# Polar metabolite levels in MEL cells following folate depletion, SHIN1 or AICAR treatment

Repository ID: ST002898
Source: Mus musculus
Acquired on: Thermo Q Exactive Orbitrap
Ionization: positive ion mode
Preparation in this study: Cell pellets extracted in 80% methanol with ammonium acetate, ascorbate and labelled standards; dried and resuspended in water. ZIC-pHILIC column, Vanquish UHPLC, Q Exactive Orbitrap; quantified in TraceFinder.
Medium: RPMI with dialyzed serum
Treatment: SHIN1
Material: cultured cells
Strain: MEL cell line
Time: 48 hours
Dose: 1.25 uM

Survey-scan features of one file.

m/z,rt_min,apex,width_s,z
244.079,3.61,5.7e5,20,-
289.066,3.61,5.0e5,23,-
185.025,3.61,3.8e5,7,-
564.120,3.61,3.7e5,24,-
511.162,3.61,3.6e5,10,-
91.717,3.61,3.4e5,16,-
186.040,3.61,3.4e5,29,-
380.119,3.61,3.1e5,22,-
263.069,3.61,2.1e5,13,-
353.125,3.62,1.7e6,10,-
317.050,3.62,1.0e6,24,1
363.073,3.62,2.7e5,10,-
270.113,3.64,1.6e6,9,1
271.045,3.64,1.3e6,19,-
245.077,3.64,1.0e6,20,-
371.126,3.64,9.4e5,11,1
359.076,3.64,7.7e5,10,-
202.071,3.64,7.4e5,23,-
287.056,3.64,6.9e5,9,-
379.140,3.64,6.5e5,13,-
185.104,3.64,6.4e5,16,-
155.045,3.64,6.3e5,33,-
397.114,3.64,6.2e5,13,-
170.093,3.64,6.0e5,14,-
458.094,3.64,5.8e5,10,1
113.040,3.64,4.9e5,13,-
403.066,3.64,4.2e5,16,-
380.100,3.64,4.1e5,14,-
299.105,3.64,4.0e5,10,-
326.071,3.64,3.8e5,21,-
137.035,3.64,3.6e5,14,-
457.098,3.64,3.5e5,10,-
300.055,3.64,2.9e5,13,-
429.149,3.64,2.8e5,6,-
408.131,3.64,2.7e5,4,-
315.082,3.64,2.3e5,6,-
396.095,3.64,2.1e5,13,-
284.075,3.64,2.0e5,23,-
296.115,3.64,2.0e5,9,-
484.110,3.64,2.0e5,14,-
316.050,3.64,1.9e5,4,-
185.085,3.66,1.4e6,16,-
121.058,3.66,7.2e5,10,-
188.092,3.66,4.7e5,20,-
185.160,3.66,4.0e5,9,-
185.079,3.66,3.5e5,9,-
211.089,3.66,3.3e5,9,-
812.672,3.66,3.0e5,6,-
339.032,3.66,2.9e5,14,-
785.653,3.66,2.8e5,42,-
648.629,3.66,2.6e5,22,-
289.055,3.66,2.6e5,10,-
732.589,3.66,2.5e5,7,-
418.098,3.66,2.4e5,20,-
678.507,3.66,2.3e5,7,-
760.619,3.66,2.2e5,9,-
393.108,3.66,2.1e5,7,-
763.596,3.66,2.1e5,33,-
131.082,3.66,2.0e5,21,-
231.062,3.66,2.0e5,9,-
304.066,3.66,1.9e5,4,-
421.108,3.66,1.9e5,11,-
126.055,3.69,1.4e6,11,-
232.154,3.69,9.4e5,20,-
311.113,3.69,6.9e5,10,-
385.017,3.69,4.2e5,19,-
305.142,3.69,3.6e5,10,-
109.040,3.69,3.2e5,10,-
103.047,3.69,3.0e5,10,-
86.060,3.69,2.7e5,14,-
308.115,3.69,2.5e5,14,-
317.113,3.69,2.2e5,10,-
370.046,3.69,1.9e5,14,-
299.135,3.69,1.8e5,10,-
199.035,3.71,6.1e5,24,-
157.078,3.71,4.1e5,10,-
139.068,3.71,2.2e5,7,-
152.071,3.73,1.1e6,13,-
126.066,3.73,3.8e5,13,-
156.077,3.73,3.7e5,14,-
341.096,3.73,3.7e5,22,-
146.981,3.73,3.4e5,29,-
129.018,3.73,2.5e5,16,-
313.113,3.73,2.4e5,13,-
328.120,3.73,2.4e5,10,-
124.039,3.73,1.9e5,10,-
118.050,3.76,1.4e6,19,-
219.098,3.76,9.7e5,30,-
280.103,3.76,8.2e5,17,-
229.155,3.76,4.0e5,27,-
242.066,3.76,3.7e5,24,-
257.094,3.76,3.6e5,9,-
211.072,3.76,3.3e5,19,-
377.146,3.76,3.1e5,16,-
416.083,3.76,3.0e5,14,1
228.062,3.76,3.0e5,22,-
287.087,3.76,2.8e5,27,-
188.019,3.76,2.7e5,26,-
302.086,3.76,2.4e5,16,-
329.050,3.76,2.2e5,14,-
